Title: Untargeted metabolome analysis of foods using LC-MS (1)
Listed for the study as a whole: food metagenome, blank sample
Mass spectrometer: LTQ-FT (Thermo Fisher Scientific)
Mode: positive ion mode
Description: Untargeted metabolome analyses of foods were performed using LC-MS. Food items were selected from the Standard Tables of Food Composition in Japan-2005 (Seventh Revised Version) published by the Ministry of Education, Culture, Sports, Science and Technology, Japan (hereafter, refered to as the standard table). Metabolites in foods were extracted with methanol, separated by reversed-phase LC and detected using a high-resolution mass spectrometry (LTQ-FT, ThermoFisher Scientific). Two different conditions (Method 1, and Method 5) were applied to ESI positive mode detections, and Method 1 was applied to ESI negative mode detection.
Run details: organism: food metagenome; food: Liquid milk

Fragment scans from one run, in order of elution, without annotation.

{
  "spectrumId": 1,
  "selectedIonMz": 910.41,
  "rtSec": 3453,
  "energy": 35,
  "mz": [292.191,498.514,516.447,590.385,594.506,763.831,770.119,771.558,786.246,826.787,828.113,876.687,881.230,889.162,891.327,902.656],
  "intensity": [10,13,34,56,45,16,39,45,13,48,69,39,12,17,100,8]
}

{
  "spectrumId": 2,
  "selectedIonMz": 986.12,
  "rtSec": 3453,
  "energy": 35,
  "mz": [574.571,731.090,792.050,844.562,856.217,867.945,882.084,898.867,918.021,940.492,942.650,959.366,961.709,963.942,965.528,966.628,969.670,970.674],
  "intensity": [19,26,39,29,22,100,36,22,58,17,59,36,25,35,23,23,63,16]
}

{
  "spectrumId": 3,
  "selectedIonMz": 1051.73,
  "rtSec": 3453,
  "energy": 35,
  "mz": [993.849,1038.159],
  "intensity": [100,25]
}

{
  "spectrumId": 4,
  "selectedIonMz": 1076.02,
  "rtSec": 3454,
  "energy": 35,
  "mz": [545.594,682.701,712.667,742.476,744.970,749.054,755.028,819.849,856.027,857.041,969.381,972.285,977.814,980.537,1005.315,1031.812,1033.028,1039.624],
  "intensity": [17,20,18,10,26,28,36,22,100,25,19,16,15,12,29,77,10,15]
}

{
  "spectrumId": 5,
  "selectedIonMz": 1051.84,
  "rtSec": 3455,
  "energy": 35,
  "mz": [558.397,559.146,730.435,790.372,917.076,936.952,965.861,1032.079,1034.397],
  "intensity": [11,8,10,5,7,13,13,91,100]
}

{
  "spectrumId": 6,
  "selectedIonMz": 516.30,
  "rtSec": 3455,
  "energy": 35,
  "mz": [253.130,415.850,456.426,474.788,498.080,498.736],
  "intensity": [10,27,17,39,100,19]
}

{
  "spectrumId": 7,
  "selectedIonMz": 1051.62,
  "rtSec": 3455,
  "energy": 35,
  "mz": [485.019,843.615,921.577,956.826,1008.574,1015.982],
  "intensity": [55,14,22,32,100,19]
}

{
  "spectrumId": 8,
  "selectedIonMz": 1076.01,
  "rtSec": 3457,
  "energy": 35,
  "mz": [646.586,725.189,784.162,787.558,863.570,963.916,964.896,1015.451,1024.739,1034.764,1049.224],
  "intensity": [15,30,18,18,9,18,28,100,24,15,14]
}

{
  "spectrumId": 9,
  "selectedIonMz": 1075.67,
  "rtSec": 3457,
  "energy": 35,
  "mz": [593.321,1038.351,1045.026,1059.969],
  "intensity": [5,14,16,100]
}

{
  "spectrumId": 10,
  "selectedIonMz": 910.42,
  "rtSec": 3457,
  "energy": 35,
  "mz": [394.245,614.894,653.896,748.547,840.192,872.013,882.120,883.633,885.395,886.937,888.546,892.686,899.599],
  "intensity": [5,43,5,33,15,6,79,10,7,8,100,29,7]
}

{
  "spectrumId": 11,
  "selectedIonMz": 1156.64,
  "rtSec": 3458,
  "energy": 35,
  "mz": [540.364,766.118,900.896,942.892,999.701,1032.044,1058.301,1066.759,1133.645,1138.296],
  "intensity": [14,21,42,100,26,41,57,60,30,30]
}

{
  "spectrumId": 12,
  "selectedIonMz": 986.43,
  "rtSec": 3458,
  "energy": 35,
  "mz": [685.242,725.773,742.439,791.812,792.502,825.713,865.847,866.596,870.085,882.216,884.055,899.666,907.649,942.118,952.593,954.010,965.609,970.486],
  "intensity": [28,29,36,23,15,14,16,15,38,25,28,16,27,51,21,21,100,37]
}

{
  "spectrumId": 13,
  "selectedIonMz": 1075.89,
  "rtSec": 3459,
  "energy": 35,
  "mz": [664.838,688.259,725.306,791.721,801.307,809.590,861.755,900.625,937.156,944.549,1018.250,1035.531,1045.720,1058.126],
  "intensity": [17,9,33,27,30,13,17,21,67,16,81,100,18,53]
}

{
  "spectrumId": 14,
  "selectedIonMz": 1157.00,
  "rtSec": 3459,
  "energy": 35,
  "mz": [533.325,582.351,609.734,654.334,828.941,921.769,977.906,1023.037,1027.775,1037.038,1042.682,1074.831,1094.969,1118.988,1125.392,1129.639,1134.184,1139.225],
  "intensity": [14,16,42,32,25,15,13,21,41,52,14,49,10,37,62,69,100,40]
}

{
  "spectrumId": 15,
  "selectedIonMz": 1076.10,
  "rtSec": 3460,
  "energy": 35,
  "mz": [394.112,568.528,731.006,781.601,782.769,863.416,898.374,1005.675,1032.985,1037.178,1038.464,1041.591,1055.422],
  "intensity": [16,10,36,69,51,7,21,11,49,31,19,82,100]
}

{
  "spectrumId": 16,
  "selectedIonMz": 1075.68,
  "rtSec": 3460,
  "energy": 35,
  "mz": [663.720,691.374,747.416,900.347,924.595,935.096],
  "intensity": [19,100,26,30,37,35]
}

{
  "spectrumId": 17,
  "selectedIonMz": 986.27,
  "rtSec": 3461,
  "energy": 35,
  "mz": [742.227,754.942,756.852,780.100,863.048,867.950,898.621,900.281,928.731,937.272,942.438,948.124,961.072,962.802,964.652,965.641,969.308,970.497],
  "intensity": [28,55,28,30,32,52,46,38,34,57,100,37,81,76,71,43,78,63]
}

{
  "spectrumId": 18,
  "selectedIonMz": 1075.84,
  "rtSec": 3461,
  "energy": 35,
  "mz": [420.097,706.009,711.561,742.355,801.037,840.201,863.257,898.342,910.441,960.370,1011.705],
  "intensity": [15,7,29,28,30,30,100,17,90,46,15]
}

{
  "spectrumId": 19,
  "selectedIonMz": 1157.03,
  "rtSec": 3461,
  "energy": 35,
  "mz": [696.159,731.311,795.684,796.568,857.879,875.575,898.779,1010.317,1019.899,1085.587,1123.056,1130.367],
  "intensity": [8,9,11,7,7,8,7,9,7,11,14,100]
}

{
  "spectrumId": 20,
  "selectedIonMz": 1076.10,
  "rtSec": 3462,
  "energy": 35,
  "mz": [361.678,496.122,579.871,610.620,676.789,682.796,725.577,812.699,847.441,857.287,864.302,905.251,906.652,921.648,944.182,1037.197,1041.214,1055.173],
  "intensity": [56,38,34,49,33,57,37,28,45,100,47,30,31,27,66,39,57,100]
}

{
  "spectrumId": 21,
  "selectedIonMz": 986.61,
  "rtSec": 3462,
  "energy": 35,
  "mz": [440.992,486.137,512.404,643.438,672.990,719.905,742.640,830.322,831.917,857.319,863.286,868.235,918.347,941.215,948.579,954.271,965.420,968.530],
  "intensity": [20,33,22,44,20,20,32,50,43,29,75,28,29,79,28,21,100,64]
}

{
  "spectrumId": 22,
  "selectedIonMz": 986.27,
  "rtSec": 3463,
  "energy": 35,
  "mz": [527.835,705.317,725.514,804.814,847.917,865.410,881.657,886.898,898.773,900.107,924.412,929.635,930.646,944.686,954.243,957.715,959.097,969.767],
  "intensity": [42,24,17,13,34,16,15,14,14,45,15,43,23,34,100,28,100,60]
}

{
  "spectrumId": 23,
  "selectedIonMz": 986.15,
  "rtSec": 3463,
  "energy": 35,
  "mz": [519.391,576.486,672.689,742.780,792.224,799.306,825.592,852.965,871.336,879.576,883.329,899.698,900.444,901.654,929.106,942.297,957.337,969.615],
  "intensity": [22,21,15,45,48,24,20,18,89,31,38,11,26,18,31,90,17,100]
}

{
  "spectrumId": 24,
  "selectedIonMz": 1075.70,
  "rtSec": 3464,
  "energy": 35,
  "mz": [444.873,896.969,922.384,1054.257,1056.182],
  "intensity": [23,100,43,65,26]
}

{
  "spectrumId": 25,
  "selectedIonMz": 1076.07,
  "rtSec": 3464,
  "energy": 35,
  "mz": [473.072,632.396,682.946,719.609,743.015,744.619,754.456,792.069,857.527,858.147,863.876,864.684,884.255,1011.146,1015.234,1037.081,1038.917,1044.174],
  "intensity": [21,22,30,44,29,17,52,54,33,20,16,14,23,52,51,77,27,100]
}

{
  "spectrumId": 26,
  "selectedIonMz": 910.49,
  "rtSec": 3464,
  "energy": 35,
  "mz": [712.514,770.415,828.144,857.247,859.786,864.866,892.218,898.626],
  "intensity": [13,35,100,99,59,27,20,51]
}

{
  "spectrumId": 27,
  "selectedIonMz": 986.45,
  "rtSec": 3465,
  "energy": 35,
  "mz": [285.202,576.933,711.767,733.159,779.017,819.802,825.582,832.625,863.514,882.553,918.300,919.439,920.119,921.673,932.914,943.268,957.921,968.049],
  "intensity": [6,18,19,20,23,36,27,7,36,54,83,55,28,12,53,100,77,98]
}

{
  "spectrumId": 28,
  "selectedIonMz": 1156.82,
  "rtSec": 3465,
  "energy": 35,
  "mz": [493.076,731.626,829.437,900.180,989.533,1006.845,1027.338,1041.710,1063.517,1094.711,1105.537,1113.299,1114.445,1120.759,1122.329,1133.400,1139.295],
  "intensity": [6,17,28,8,27,5,11,10,45,14,10,14,76,62,27,100,5]
}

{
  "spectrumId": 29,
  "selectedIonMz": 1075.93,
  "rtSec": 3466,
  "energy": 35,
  "mz": [292.964,421.150,570.856,731.013,791.912,828.920,881.712,965.625,966.301,1049.672],
  "intensity": [14,14,16,80,72,17,14,100,44,12]
}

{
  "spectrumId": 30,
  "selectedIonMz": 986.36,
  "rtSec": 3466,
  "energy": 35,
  "mz": [435.247,643.463,719.815,754.453,786.258,823.107,825.621,831.858,918.466,921.460,966.073,967.279,969.635],
  "intensity": [13,11,42,18,38,45,24,28,71,26,100,6,8]
}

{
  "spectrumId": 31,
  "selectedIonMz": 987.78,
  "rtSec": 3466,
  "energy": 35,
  "mz": [669.538,685.290,908.442,910.494,949.662,961.610,964.560,970.757,971.516,972.391],
  "intensity": [23,26,11,10,100,52,69,26,15,100]
}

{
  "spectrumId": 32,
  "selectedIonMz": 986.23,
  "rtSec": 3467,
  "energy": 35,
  "mz": [441.276,544.730,625.308,681.865,683.818,685.569,742.161,743.282,789.566,797.805,839.519,857.894,860.472,950.991,964.633,966.262,969.355,977.544],
  "intensity": [21,11,12,38,13,35,22,58,25,33,21,81,12,15,71,100,74,17]
}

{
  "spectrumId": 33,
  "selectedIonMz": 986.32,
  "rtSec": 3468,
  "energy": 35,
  "mz": [654.313,725.344,754.533,759.079,791.922,792.585,826.167,857.836,860.222,863.472,868.447,885.468,896.301,917.465,918.107,922.195,965.888,968.873],
  "intensity": [24,54,32,23,60,41,28,34,22,60,40,40,31,100,67,31,92,34]
}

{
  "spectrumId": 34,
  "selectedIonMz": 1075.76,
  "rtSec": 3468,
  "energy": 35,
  "mz": [645.436,721.016,742.782,822.828,985.889,1038.848],
  "intensity": [10,42,11,100,36,13]
}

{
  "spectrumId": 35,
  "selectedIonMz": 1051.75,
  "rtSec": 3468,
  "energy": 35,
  "mz": [409.234,489.070,887.899,898.400,935.502,996.862,1035.101,1035.994,1037.483],
  "intensity": [11,54,79,100,21,17,45,20,61]
}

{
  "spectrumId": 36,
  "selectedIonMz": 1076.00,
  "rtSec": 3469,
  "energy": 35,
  "mz": [525.988,544.243,650.046,688.005,742.429,754.022,767.101,786.758,826.045,865.024,898.418,906.178,925.447,944.366,963.355,967.683,1054.553,1055.156],
  "intensity": [23,100,31,8,10,47,19,12,18,45,18,44,20,19,52,11,9,95]
}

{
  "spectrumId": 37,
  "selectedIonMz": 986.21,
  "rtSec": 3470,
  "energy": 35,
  "mz": [426.407,439.122,615.398,625.438,725.053,742.615,801.260,827.759,866.484,867.735,898.686,900.392,918.875,921.915,924.430,925.982,965.652,971.637],
  "intensity": [44,18,23,26,74,41,20,17,17,34,28,67,23,32,17,17,100,17]
}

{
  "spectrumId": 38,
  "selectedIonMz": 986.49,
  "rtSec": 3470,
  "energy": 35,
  "mz": [561.888,624.935,653.787,785.853,825.403,870.269,884.480,921.321,941.445,942.620,944.627,952.586,953.625,954.352,958.778,964.194,966.302,967.801],
  "intensity": [29,44,42,33,71,100,23,39,83,98,49,27,42,26,46,81,44,78]
}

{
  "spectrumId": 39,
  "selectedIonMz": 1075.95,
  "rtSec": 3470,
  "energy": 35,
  "mz": [346.236,682.526,742.496,785.814,899.673,974.515,983.559,1014.209,1015.436,1032.179,1039.738,1044.556,1047.779,1050.087,1055.727,1056.648],
  "intensity": [14,27,42,45,25,21,40,39,100,25,74,65,9,95,9,53]
}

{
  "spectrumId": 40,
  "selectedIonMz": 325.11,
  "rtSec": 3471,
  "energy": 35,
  "mz": [268.215,269.261,288.903,307.193],
  "intensity": [100,44,15,8]
}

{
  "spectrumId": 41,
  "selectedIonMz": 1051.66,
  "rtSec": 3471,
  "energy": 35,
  "mz": [857.630,975.807,1034.998,1035.816],
  "intensity": [7,38,100,12]
}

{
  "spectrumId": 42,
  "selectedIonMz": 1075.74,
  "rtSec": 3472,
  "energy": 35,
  "mz": [413.275,687.467,812.322,981.553,1001.814,1013.572,1051.014,1054.771],
  "intensity": [5,22,30,39,11,17,6,100]
}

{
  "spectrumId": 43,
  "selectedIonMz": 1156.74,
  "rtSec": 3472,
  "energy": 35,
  "mz": [424.779,544.318,661.127],
  "intensity": [62,100,29]
}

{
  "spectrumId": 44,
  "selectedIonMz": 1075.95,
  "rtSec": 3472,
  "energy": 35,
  "mz": [437.460,441.146,633.083,711.088,754.736,886.143,894.749,900.224,997.763,1005.661,1012.058,1015.035,1037.585,1049.575,1053.194,1057.659,1065.235],
  "intensity": [13,5,40,24,41,8,14,10,100,33,71,54,7,18,6,10,24]
}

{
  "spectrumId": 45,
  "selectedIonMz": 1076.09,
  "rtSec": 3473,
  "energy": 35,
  "mz": [682.577,693.988,725.399,731.549,739.484,742.689,749.202,754.182,839.922,863.740,979.523,1000.918,1002.909,1015.314,1035.358,1053.165,1054.850,1059.449],
  "intensity": [45,91,61,27,25,39,31,61,38,85,41,38,46,99,29,51,100,37]
}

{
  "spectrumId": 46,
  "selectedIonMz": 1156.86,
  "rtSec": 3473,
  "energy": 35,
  "mz": [399.334,571.369,655.576,724.489,830.363,859.964,868.628,977.885,1041.618,1081.236,1084.390,1095.108,1113.642,1137.053],
  "intensity": [34,27,88,64,93,11,91,18,59,100,24,51,11,78]
}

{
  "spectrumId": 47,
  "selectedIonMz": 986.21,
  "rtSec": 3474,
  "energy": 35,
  "mz": [629.018,686.713,743.445,754.111,754.764,791.759,856.197,900.799,918.079,929.387,942.507,944.086,946.479,947.129,949.046,961.226,966.124,967.226],
  "intensity": [20,20,10,15,11,18,17,26,22,9,23,9,60,26,37,19,100,13]
}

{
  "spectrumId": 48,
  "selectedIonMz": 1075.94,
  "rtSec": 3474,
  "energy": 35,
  "mz": [508.497,547.849,654.196,742.629,780.021,785.910,829.014,835.194,864.860,898.621,978.628,991.418,1034.685,1036.934,1039.578,1054.308,1054.938,1057.842],
  "intensity": [11,15,40,12,13,13,15,10,14,23,14,21,86,100,9,49,65,25]
}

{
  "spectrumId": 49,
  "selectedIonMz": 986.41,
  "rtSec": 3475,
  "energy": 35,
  "mz": [633.000,654.134,677.083,731.528,742.682,865.032,870.529,895.399,898.250,935.575,941.602,956.900,959.454,966.102,968.095,969.642,970.345,970.998],
  "intensity": [33,21,25,22,34,21,22,22,35,100,74,83,29,30,38,88,19,43]
}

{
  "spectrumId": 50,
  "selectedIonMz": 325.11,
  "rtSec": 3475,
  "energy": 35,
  "mz": [268.183,269.144,289.186,307.180],
  "intensity": [94,100,7,17]
}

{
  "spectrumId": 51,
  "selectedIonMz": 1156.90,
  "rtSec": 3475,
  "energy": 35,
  "mz": [478.810,742.229,768.652,920.206,1001.802,1003.957,1063.260,1065.461,1126.038,1133.311],
  "intensity": [41,11,54,21,10,6,34,100,25,9]
}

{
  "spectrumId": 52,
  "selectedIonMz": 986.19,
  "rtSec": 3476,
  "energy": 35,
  "mz": [385.839,576.554,632.782,726.365,742.357,754.116,786.837,788.293,792.315,829.016,864.978,865.870,870.748,937.801,941.518,964.212,964.820,969.747],
  "intensity": [28,82,37,52,28,29,63,25,44,54,43,25,61,63,100,67,34,54]
}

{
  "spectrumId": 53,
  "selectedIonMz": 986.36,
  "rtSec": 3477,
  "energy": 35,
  "mz": [673.190,682.869,725.147,748.332,754.552,792.441,824.676,849.317,863.926,892.723,908.904,913.633,944.893,955.683,964.445,967.106,969.205,970.665],
  "intensity": [20,20,15,22,15,11,12,29,16,51,20,14,13,11,59,28,43,100]
}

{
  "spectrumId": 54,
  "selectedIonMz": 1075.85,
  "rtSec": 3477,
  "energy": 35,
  "mz": [683.183,743.395,753.117,928.195,944.915,1014.889,1018.217,1019.048,1020.115,1060.165],
  "intensity": [44,15,18,23,25,19,64,100,34,11]
}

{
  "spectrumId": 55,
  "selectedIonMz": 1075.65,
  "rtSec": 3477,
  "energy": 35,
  "mz": [743.930,864.983,944.597,1014.951,1027.193,1038.038,1044.074,1056.631],
  "intensity": [7,13,82,8,14,100,25,10]
}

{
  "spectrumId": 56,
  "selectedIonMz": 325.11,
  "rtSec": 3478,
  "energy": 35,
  "mz": [212.210,268.166,269.243,289.001,307.194],
  "intensity": [4,100,44,12,6]
}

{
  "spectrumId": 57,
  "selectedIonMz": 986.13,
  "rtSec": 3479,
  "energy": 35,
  "mz": [495.529,499.352,673.982,730.750,792.788,855.426,865.328,868.104,885.585,900.919,936.492,937.717,939.754,947.523,959.023,964.315,967.547,969.311],
  "intensity": [67,60,34,50,69,43,100,63,75,86,34,44,41,45,46,88,33,72]
}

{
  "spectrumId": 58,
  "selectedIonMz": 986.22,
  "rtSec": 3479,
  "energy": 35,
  "mz": [560.056,599.170,636.262,647.760,742.761,748.298,754.553,793.179,882.097,908.458,941.241,943.337,949.642,957.895,965.319,966.152,966.955,969.563],
  "intensity": [22,11,12,11,34,22,55,18,18,9,52,18,43,10,100,13,16,70]
}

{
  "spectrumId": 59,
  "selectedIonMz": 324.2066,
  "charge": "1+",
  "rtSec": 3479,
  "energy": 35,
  "mz": [268.158],
  "intensity": [100]
}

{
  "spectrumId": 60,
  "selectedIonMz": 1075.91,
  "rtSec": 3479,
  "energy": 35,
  "mz": [319.200,353.087,547.870,711.674,870.430,917.731,921.274,922.459,958.881,961.306,992.240,1034.822],
  "intensity": [14,11,8,14,7,20,5,12,15,9,100,12]
}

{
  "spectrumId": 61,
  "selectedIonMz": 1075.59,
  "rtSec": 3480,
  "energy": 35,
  "mz": [337.370,501.422,519.281,562.327,622.536,743.157,773.518,865.534,890.839,899.152,899.954,973.362,1012.194,1035.690,1056.321,1058.641],
  "intensity": [7,21,9,6,14,7,17,18,8,17,12,11,8,31,100,17]
}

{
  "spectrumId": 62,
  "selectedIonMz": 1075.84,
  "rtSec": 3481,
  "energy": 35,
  "mz": [575.010,576.499,754.247,849.433,1050.777],
  "intensity": [51,19,100,8,22]
}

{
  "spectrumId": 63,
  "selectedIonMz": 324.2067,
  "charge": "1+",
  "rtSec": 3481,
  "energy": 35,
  "mz": [268.210],
  "intensity": [100]
}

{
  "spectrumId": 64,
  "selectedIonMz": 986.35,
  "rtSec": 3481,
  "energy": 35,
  "mz": [529.134,575.041,576.538,685.679,734.114,742.484,792.253,814.017,833.671,865.178,900.745,902.047,918.682,921.551],
  "intensity": [23,9,56,10,100,20,28,23,31,32,62,23,83,73]
}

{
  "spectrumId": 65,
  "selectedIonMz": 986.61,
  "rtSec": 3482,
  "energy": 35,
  "mz": [654.707,725.400,754.702,791.915,826.426,849.354,853.772,865.378,898.934,919.220,920.496,929.003,929.731,939.494,941.247,966.965,968.970,973.102],
  "intensity": [22,24,29,39,22,18,17,22,16,24,23,18,25,100,44,54,48,18]
}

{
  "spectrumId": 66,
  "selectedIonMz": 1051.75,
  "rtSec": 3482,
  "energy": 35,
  "mz": [521.891,928.215,957.822,1034.296],
  "intensity": [35,79,100,30]
}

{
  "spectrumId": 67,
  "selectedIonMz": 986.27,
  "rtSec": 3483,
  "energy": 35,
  "mz": [495.427,577.016,610.840,616.551,736.652,742.448,743.690,774.323,870.500,884.256,900.293,917.179,933.070,936.959,941.504,966.439,968.603,969.605],
  "intensity": [41,15,35,12,13,18,17,15,90,26,54,38,14,17,100,83,59,16]
}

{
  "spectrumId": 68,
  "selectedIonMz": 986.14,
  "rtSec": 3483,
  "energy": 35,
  "mz": [719.186,792.417,828.311,843.023,881.322,882.336,898.866,921.134,938.583,941.339,942.373,948.821,954.207,964.938,965.646,967.920,969.031,969.909],
  "intensity": [21,44,18,18,18,27,37,22,27,100,39,20,20,44,26,41,41,25]
}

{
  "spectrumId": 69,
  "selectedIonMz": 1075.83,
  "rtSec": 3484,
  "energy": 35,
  "mz": [538.243,932.315,1011.809,1040.759,1043.073,1054.616,1055.238,1075.837],
  "intensity": [50,21,8,22,100,28,40,25]
}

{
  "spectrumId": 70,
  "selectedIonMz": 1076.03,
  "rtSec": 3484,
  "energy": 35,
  "mz": [643.462,725.474,742.359,743.008,754.409,755.792,788.605,791.960,900.923,927.629,937.252,943.741,980.206,995.452,1028.484,1038.023,1052.907,1058.028],
  "intensity": [57,47,33,31,48,93,15,48,29,22,59,22,25,40,16,55,100,40]
}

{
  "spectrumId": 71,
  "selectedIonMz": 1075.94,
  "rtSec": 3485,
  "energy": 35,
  "mz": [442.305,732.689,742.596,863.960,968.689,1016.501,1038.179,1054.797,1056.203,1061.697],
  "intensity": [23,15,13,66,100,56,16,86,5,19]
}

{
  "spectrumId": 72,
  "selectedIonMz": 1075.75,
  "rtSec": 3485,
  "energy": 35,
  "mz": [431.259,818.253,898.829,1029.981,1054.435,1057.201],
  "intensity": [19,11,21,11,64,100]
}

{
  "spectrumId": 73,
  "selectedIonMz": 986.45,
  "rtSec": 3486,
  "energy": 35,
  "mz": [401.748,577.108,682.632,685.877,719.342,769.118,821.659,857.531,899.619,919.632,927.186,928.007,944.796,948.230,963.829,967.967,970.003,976.589],
  "intensity": [11,14,19,11,20,21,28,18,21,16,33,65,32,20,12,100,22,19]
}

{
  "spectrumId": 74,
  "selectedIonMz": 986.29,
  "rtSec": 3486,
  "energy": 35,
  "mz": [421.355,495.333,712.493,719.694,731.852,745.414,848.741,895.759,915.887,929.534,947.075,966.036,968.413],
  "intensity": [13,27,7,11,21,8,19,81,65,75,100,33,18]
}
